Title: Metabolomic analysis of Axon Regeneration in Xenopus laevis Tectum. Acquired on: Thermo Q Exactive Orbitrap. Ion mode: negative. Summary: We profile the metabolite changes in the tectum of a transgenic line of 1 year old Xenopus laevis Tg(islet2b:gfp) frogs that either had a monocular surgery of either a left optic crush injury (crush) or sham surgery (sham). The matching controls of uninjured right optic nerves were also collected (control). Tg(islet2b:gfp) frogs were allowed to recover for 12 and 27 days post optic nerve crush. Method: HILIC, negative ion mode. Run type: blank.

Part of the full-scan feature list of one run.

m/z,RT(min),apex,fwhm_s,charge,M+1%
236.0870,12.40,3.4e3,7,-,-
129.9748,12.40,2.8e3,12,-,-
94.9239,12.40,2.8e3,5,-,-
190.8941,12.40,2.5e3,7,-,-
391.1893,12.40,1.5e3,22,-,-
87.7305,12.40,8.0e2,13,-,-
168.8356,12.40,7.8e2,16,-,-
205.8414,12.40,4.0e2,11,-,-
204.9438,12.43,1.1e4,8,-,-
184.8860,12.43,9.0e3,20,-,-
194.9149,12.43,5.2e3,19,-,-
188.9713,12.43,5.1e3,19,-,-
126.8800,12.43,4.2e3,20,-,-
203.9468,12.43,3.9e3,20,-,-
146.9378,12.43,3.8e3,17,-,-
128.8771,12.43,2.2e3,20,-,-
206.9442,12.43,2.2e3,26,-,-
157.8717,12.43,2.1e3,30,-,-
136.9089,12.43,2.0e3,30,-,-
270.0654,12.43,1.8e3,20,-,-
208.8265,12.43,9.8e2,24,-,-
185.8449,12.43,7.1e2,16,-,-
164.9266,12.49,3.1e3,19,-,-
162.9021,12.49,1.7e3,12,-,-
125.8719,12.49,7.8e2,24,-,-
224.8034,12.49,7.3e2,24,-,-
159.8593,12.49,7.2e2,24,-,-
190.8581,12.49,6.6e2,13,-,-
138.9059,12.49,5.9e2,13,-,-
135.9700,12.52,4.0e3,8,-,-
92.0058,12.54,1.9e4,6,-,-
82.9707,12.54,1.7e4,25,-,-
93.0067,12.54,6.4e3,13,-,-
92.9268,12.54,5.1e3,13,-,-
189.9311,12.54,4.9e3,32,-,-
107.9927,12.54,4.5e3,15,-,-
191.8546,12.54,3.7e3,22,-,-
165.8358,12.54,3.6e3,38,-,-
94.9894,12.54,3.4e3,6,-,-
181.8993,12.54,7.4e2,13,-,-
190.9280,12.57,1.5e4,12,-,-
170.8702,12.57,1.5e4,19,-,-
172.8672,12.57,1.1e4,19,-,-
138.8592,12.57,4.0e3,13,-,-
248.8872,12.57,2.2e3,22,-,-
161.8750,12.57,1.2e3,19,-,-
208.9396,12.57,1.2e3,39,-,-
176.8168,12.57,1.2e3,15,-,-
208.9307,12.57,1.2e3,13,-,-
231.9316,12.57,1.1e3,23,-,-
163.8462,12.57,9.5e2,36,-,-
178.9037,12.57,8.9e2,18,-,-
87.7277,12.57,8.8e2,38,-,-
152.9378,12.57,8.2e2,30,-,-
286.9477,12.57,8.1e2,14,-,-
277.1308,12.57,8.1e2,23,-,-
194.9238,12.57,8.1e2,20,-,-
221.8004,12.57,7.9e2,27,-,-
217.8654,12.57,4.6e2,12,-,-
166.8325,12.62,1.7e4,27,-,-
180.9725,12.62,1.6e4,18,-,-
193.8151,12.62,1.5e4,12,-,-
136.8610,12.62,1.0e4,27,-,-
257.0530,12.62,7.7e3,20,-,-
155.8733,12.62,6.1e3,28,-,-
190.8940,12.62,5.4e3,10,-,-
135.9700,12.62,5.0e3,10,-,-
123.9011,12.62,3.7e3,20,-,-
211.0648,12.62,3.5e3,30,-,-
166.9148,12.62,3.3e3,28,-,-
185.8652,12.62,3.3e3,19,-,-
179.9022,12.62,3.3e3,14,-,-
162.9816,12.62,2.9e3,58,1,17
159.8780,12.62,2.6e3,22,-,-
220.9600,12.62,1.9e3,17,-,-
157.8622,12.62,1.9e3,7,-,-
179.8412,12.62,1.7e3,15,-,-
257.9193,12.62,1.5e3,22,-,-
145.9409,12.62,1.4e3,20,-,-
206.7889,12.62,1.4e3,20,-,-
223.7984,12.62,1.2e3,19,-,-
142.8958,12.62,1.2e3,48,-,-
210.8236,12.62,1.2e3,27,-,-
271.9350,12.62,1.2e3,18,-,-
332.9223,12.62,1.2e3,33,-,-
325.1846,12.62,1.1e3,12,-,-
141.8672,12.62,1.0e3,19,-,-
140.9852,12.62,1.0e3,15,-,-
224.0772,12.62,8.2e2,18,-,-
181.8377,12.62,8.2e2,10,-,-
192.0509,12.62,7.8e2,24,-,-
129.0547,12.62,7.7e2,18,-,-
412.9672,12.62,7.5e2,18,-,-
228.9029,12.62,7.4e2,13,-,-
124.8935,12.62,7.2e2,12,-,-
127.8963,12.62,7.0e2,15,-,-
312.9732,12.62,6.9e2,20,-,-
145.0498,12.62,5.4e2,16,-,-
222.0801,12.66,2.1e3,32,-,-
88.0028,12.66,1.3e3,7,-,-
87.7314,12.66,9.3e2,19,-,-
90.9795,12.66,6.3e2,9,-,-
187.1065,12.66,6.2e2,13,-,-
241.7579,12.72,1.1e3,30,-,-
220.8141,12.72,5.4e2,15,-,-
189.8576,12.74,1.3e4,6,-,-
127.0003,12.74,1.1e4,8,-,-
128.9586,12.74,8.0e3,16,-,-
223.8493,12.74,5.6e3,8,-,-
262.9764,12.74,4.0e3,20,-,-
129.9748,12.74,3.0e3,14,-,-
167.8357,12.74,1.3e3,22,-,-
237.8614,12.74,8.1e2,24,-,-
144.9226,12.74,7.0e2,15,-,-
300.0937,12.74,6.8e2,17,-,-
120.9268,12.74,6.7e2,18,-,-
247.8903,12.74,6.4e2,24,-,-
184.9593,12.74,6.2e2,32,-,-
134.8649,12.80,2.3e4,15,-,-
152.8829,12.80,1.4e3,33,-,-
134.8937,12.82,3.1e3,31,-,-
87.7232,12.85,1.0e3,45,-,-
87.7223,12.85,7.9e2,25,-,-
91.8757,12.85,7.3e2,123,-,-
87.7319,12.91,5.8e2,15,-,-
187.8605,12.93,2.2e4,8,-,-
161.8416,12.93,1.6e4,7,-,-
189.8576,12.93,1.3e4,7,-,-
441.6817,12.93,1.3e4,8,-,-
439.6847,12.93,1.2e4,8,-,-
259.8165,12.93,1.2e4,7,-,-
196.8109,12.93,9.4e3,24,-,-
159.8444,12.93,7.7e3,7,-,-
136.8610,12.93,7.5e3,7,-,-
443.6788,12.93,7.5e3,7,-,-
248.9606,12.93,6.2e3,8,-,-
200.8051,12.93,5.8e3,7,-,-
123.9010,12.93,5.0e3,7,-,-
437.6878,12.93,4.9e3,11,-,-
467.7158,12.93,3.8e3,8,-,-
138.8592,12.93,3.8e3,7,-,-
469.7129,12.93,3.3e3,8,-,-
445.6758,12.93,2.8e3,6,-,-
258.8193,12.93,2.4e3,8,-,-
256.8221,12.93,2.2e3,15,-,-
126.8800,12.93,2.0e3,5,-,-
174.0940,12.93,1.7e3,7,-,-
146.9651,12.93,1.7e3,7,-,-
218.8170,12.93,9.4e2,20,-,-
174.8645,12.93,8.6e2,14,-,-
82.9707,13.06,2.3e4,7,-,-
92.9268,13.06,6.9e3,7,-,-
94.9239,13.06,4.1e3,9,-,-
107.9927,13.06,3.6e3,7,-,-
94.9893,13.06,3.6e3,9,-,-
179.8409,13.06,1.4e3,9,-,-
161.8416,13.09,1.7e4,7,-,-
258.0468,13.09,1.5e4,7,-,-
259.8165,13.09,1.5e4,7,-,-
441.6817,13.09,1.2e4,7,-,-
166.8325,13.09,1.2e4,7,-,-
439.6846,13.09,1.1e4,7,-,-
159.8444,13.09,1.1e4,7,-,-
127.0003,13.09,1.0e4,7,-,-
163.8387,13.09,9.8e3,7,-,-
223.8493,13.09,9.2e3,7,-,-
381.1606,13.09,8.9e3,7,-,-
186.1031,13.09,6.9e3,7,-,-
209.8335,13.09,6.9e3,7,-,-
148.0065,13.09,6.5e3,7,-,-
214.1347,13.09,6.2e3,9,-,-
123.9011,13.09,5.5e3,7,-,-
140.9118,13.09,5.1e3,6,-,-
203.7987,13.09,4.1e3,7,-,-
162.8418,13.09,3.7e3,9,-,-
138.8593,13.09,3.6e3,7,-,-
262.9765,13.09,3.3e3,7,-,-
162.8353,13.09,3.1e3,9,-,-
411.6532,13.09,3.1e3,10,-,-
129.9748,13.09,2.9e3,7,-,-
116.0029,13.09,2.7e3,7,-,-
383.1576,13.09,2.6e3,16,-,-
236.0870,13.09,2.3e3,7,-,-
126.9349,13.09,2.2e3,7,-,-
199.0350,13.09,1.7e3,7,-,-
87.7257,13.09,9.8e2,27,-,-
201.1223,13.09,9.7e2,18,-,-
201.0321,13.09,7.4e2,13,-,-
993.1703,13.09,6.6e2,10,-,-
187.8605,13.13,1.6e4,7,-,-
184.8860,13.13,4.3e3,17,-,-
186.8830,13.13,3.0e3,19,-,-
193.9180,13.13,1.9e3,32,-,-
87.7219,13.13,1.1e3,20,-,-
87.7194,13.13,5.8e2,15,-,-
207.8296,13.13,5.5e2,12,-,-
217.8654,13.13,4.6e2,10,-,-
167.8358,13.21,1.0e3,21,-,-
161.8415,13.24,1.5e4,6,-,-
102.9557,13.24,8.6e3,8,-,-
87.7266,13.24,1.1e3,32,-,-
238.8583,13.24,9.1e2,16,-,-
442.6826,13.24,7.9e2,12,-,-
243.7552,13.24,7.5e2,12,-,-
227.8325,13.24,7.1e2,21,-,-
128.9586,13.26,8.9e3,8,-,-
91.0009,13.26,4.8e3,7,-,-
107.9927,13.26,3.1e3,7,-,-
90.9938,13.26,1.2e3,8,-,-
136.8621,13.29,2.2e4,10,-,-
158.8460,13.29,2.0e4,10,-,-
187.8605,13.29,1.4e4,10,-,-
138.8592,13.29,3.8e3,7,-,-
219.8450,13.29,2.3e3,16,-,-
282.0674,13.29,1.3e3,22,-,-
789.5394,13.29,1.2e3,25,-,-
230.8999,13.29,9.8e2,12,-,-
125.8719,13.29,9.4e2,20,-,-
298.9433,13.29,9.1e2,21,-,-
422.5997,13.29,7.8e2,21,-,-
328.0551,13.29,7.5e2,24,-,-
186.9176,13.29,6.5e2,21,-,-
249.9420,13.29,6.2e2,21,-,-
434.5795,13.32,6.4e2,21,-,-
92.9268,13.35,9.2e3,9,-,-
94.9239,13.35,5.9e3,15,-,-
94.9893,13.35,5.4e3,15,-,-
104.9527,13.35,3.9e3,12,-,-
415.6474,13.35,2.0e3,29,-,-
96.9864,13.35,1.9e3,15,-,-
180.9725,13.38,2.2e4,14,-,-
258.0467,13.38,2.1e4,12,1,11
259.8165,13.38,1.8e4,15,-,-
439.6846,13.38,1.7e4,14,-,-
166.8324,13.38,1.7e4,7,-,-
159.8444,13.38,1.7e4,13,-,-
127.0003,13.38,1.6e4,7,-,-
441.6817,13.38,1.6e4,17,-,-
128.9586,13.38,1.6e4,7,-,-
248.9606,13.38,1.3e4,14,-,-
119.0339,13.38,1.2e4,15,-,-
189.8576,13.38,1.1e4,14,-,-
136.8610,13.38,1.1e4,7,-,-
123.9010,13.38,1.1e4,12,-,-
170.8701,13.38,1.1e4,7,-,-
209.8335,13.38,1.0e4,14,-,-
443.6787,13.38,9.7e3,25,-,-
186.1031,13.38,8.0e3,12,1,13
190.9280,13.38,7.7e3,11,-,-
172.8672,13.38,7.7e3,12,-,-
437.6877,13.38,7.4e3,25,-,-
140.9118,13.38,7.3e3,17,-,-
200.1189,13.38,6.8e3,12,-,-
135.9700,13.38,6.7e3,8,-,-
119.9459,13.38,6.5e3,7,-,-
180.8991,13.38,6.4e3,22,-,-
204.9437,13.38,6.3e3,22,-,-
189.9311,13.38,5.9e3,10,-,-
194.9882,13.38,5.7e3,15,-,-
262.9764,13.38,5.4e3,7,-,-
129.9748,13.38,5.0e3,12,-,-
116.0028,13.38,5.0e3,12,-,-
228.9940,13.38,5.0e3,20,-,-
179.9022,13.38,4.8e3,12,-,-
177.8442,13.38,4.4e3,11,-,-
155.8733,13.38,4.4e3,17,-,-
467.7159,13.38,4.4e3,29,-,-
170.9436,13.38,4.3e3,14,-,-
445.6758,13.38,4.3e3,7,-,-
316.9481,13.38,4.2e3,15,-,-
469.7129,13.38,4.2e3,29,-,-
173.0844,13.38,4.1e3,20,-,-
250.1117,13.38,4.0e3,12,-,-
125.8981,13.38,4.0e3,8,-,-
125.8992,13.38,4.0e3,5,-,-
169.8733,13.38,3.9e3,24,-,-
264.9347,13.38,3.7e3,14,-,-
253.8269,13.38,3.7e3,25,-,-
258.8191,13.38,3.4e3,7,-,-
413.6503,13.38,3.2e3,29,-,-
166.8342,13.38,3.2e3,7,-,-
256.8220,13.38,3.2e3,29,-,-
171.8703,13.38,3.1e3,25,-,-
418.6058,13.38,3.0e3,18,-,-
471.7100,13.38,3.0e3,25,-,-
194.9149,13.38,2.9e3,29,-,-
231.9316,13.38,2.8e3,10,-,-
196.9465,13.38,2.8e3,7,-,-
416.6087,13.38,2.8e3,22,-,-
150.9407,13.38,2.6e3,7,-,-
182.9880,13.38,2.6e3,28,-,-
240.0047,13.38,2.6e3,16,-,-
150.8858,13.38,2.6e3,15,-,-
411.6532,13.38,2.5e3,28,-,-
330.9640,13.38,2.5e3,15,-,-
203.8440,13.38,2.5e3,7,-,-
188.9712,13.38,2.5e3,17,-,-
279.8669,13.38,2.4e3,11,-,-
126.8800,13.38,2.4e3,10,-,-
261.8135,13.38,2.4e3,25,-,-
163.8462,13.38,2.2e3,15,-,-
217.8599,13.38,2.1e3,7,-,-
121.9430,13.38,2.1e3,7,-,-
183.8890,13.38,2.0e3,10,-,-
157.8622,13.38,2.0e3,14,-,-
157.8717,13.38,2.0e3,7,-,-
232.1091,13.38,2.0e3,12,-,-
465.7190,13.38,2.0e3,9,-,-
332.9224,13.38,1.9e3,8,-,-
225.8464,13.38,1.9e3,21,-,-
223.7984,13.38,1.8e3,7,-,-
172.9406,13.38,1.8e3,9,-,-
238.0930,13.38,1.8e3,25,-,-
116.9714,13.38,1.8e3,31,-,-
127.8963,13.38,1.8e3,15,-,-
215.8683,13.38,1.8e3,9,-,-
135.0749,13.38,1.7e3,12,-,-
384.9358,13.38,1.7e3,32,-,-
284.0810,13.38,1.7e3,21,-,-
248.8871,13.38,1.7e3,7,-,-
185.8861,13.38,1.6e3,31,-,-
154.8977,13.38,1.6e3,29,-,-
218.8169,13.38,1.6e3,17,-,-
254.9058,13.38,1.5e3,7,-,-
182.8995,13.38,1.5e3,21,-,-
146.0314,13.38,1.4e3,15,-,-
181.8992,13.38,1.4e3,32,-,-
220.8140,13.38,1.4e3,17,-,-
196.9119,13.38,1.3e3,8,-,-
211.8306,13.38,1.3e3,27,-,-
174.8389,13.38,1.2e3,18,-,-
305.9636,13.38,1.2e3,40,-,-
414.6121,13.38,1.2e3,7,-,-
789.5134,13.38,1.2e3,15,-,-
181.8384,13.38,1.2e3,24,-,-
172.8706,13.38,1.2e3,21,-,-
220.8554,13.38,1.2e3,11,-,-
306.9195,13.38,1.1e3,20,-,-
391.1894,13.38,1.1e3,17,-,-
398.9514,13.38,1.1e3,18,-,-
210.8420,13.38,1.0e3,21,-,-
267.8483,13.38,1.0e3,25,-,-
233.9182,13.38,1.0e3,25,-,-
228.9027,13.38,9.9e2,22,-,-
239.7604,13.38,9.6e2,43,-,-
114.0163,13.38,9.2e2,10,-,-
412.9670,13.38,9.1e2,16,-,-
152.0015,13.38,9.0e2,22,-,-
217.8035,13.38,8.5e2,12,-,-
144.9060,13.38,8.1e2,22,-,-
188.8607,13.38,8.1e2,21,-,-
239.8584,13.38,8.0e2,12,-,-
435.6919,13.38,7.6e2,15,-,-
423.2074,13.38,7.4e2,15,-,-
125.8831,13.38,6.3e2,19,-,-
200.8681,13.38,5.3e2,14,-,-
188.8970,13.40,6.3e3,22,-,-
164.9266,13.40,3.1e3,15,-,-
206.9441,13.40,2.2e3,20,-,-
473.7070,13.40,1.7e3,29,-,-
154.8799,13.40,8.4e2,29,-,-
168.8314,13.40,7.8e2,29,-,-
134.8937,13.46,1.3e4,9,-,-
166.9148,13.46,4.8e3,16,-,-
169.8329,13.46,2.8e3,14,-,-
278.0732,13.46,1.8e3,10,-,-
384.1608,13.46,8.3e2,42,-,-
94.9893,13.49,7.2e3,7,-,-
96.9864,13.49,2.8e3,7,-,-
87.7227,13.49,1.5e3,17,-,-
91.8758,13.52,8.0e2,40,-,-
261.8134,13.55,2.0e3,7,-,-
172.0824,13.55,1.1e3,22,-,-
245.9473,13.55,9.3e2,10,-,-
192.0509,13.55,8.0e2,32,-,-
993.1192,13.55,7.5e2,28,-,-
259.8165,13.58,1.4e4,8,-,-
439.6846,13.58,1.0e4,6,-,-
158.8459,13.58,9.8e3,8,-,-
127.0002,13.58,9.5e3,6,-,-
209.8334,13.58,8.5e3,8,-,-
162.8417,13.58,6.6e3,6,-,-
166.8324,13.58,6.5e3,6,-,-
164.8384,13.58,6.2e3,8,-,-
170.8701,13.58,4.0e3,6,-,-
169.8732,13.58,3.8e3,8,-,-
179.8413,13.58,2.9e3,6,-,-
179.9021,13.58,2.7e3,12,-,-
171.8703,13.58,2.5e3,10,-,-
330.9639,13.58,2.5e3,6,-,-
238.9316,13.58,2.4e3,6,-,-
152.8828,13.58,2.3e3,27,-,-
180.8990,13.58,1.9e3,19,-,-
165.8357,13.58,1.7e3,5,-,-
157.8716,13.58,1.3e3,5,-,-
417.6444,13.58,1.1e3,35,-,-
87.7280,13.58,1.0e3,16,-,-
164.8357,13.61,1.8e4,5,-,-
418.6057,13.61,2.1e3,22,-,-
168.9886,13.61,5.3e2,37,-,-
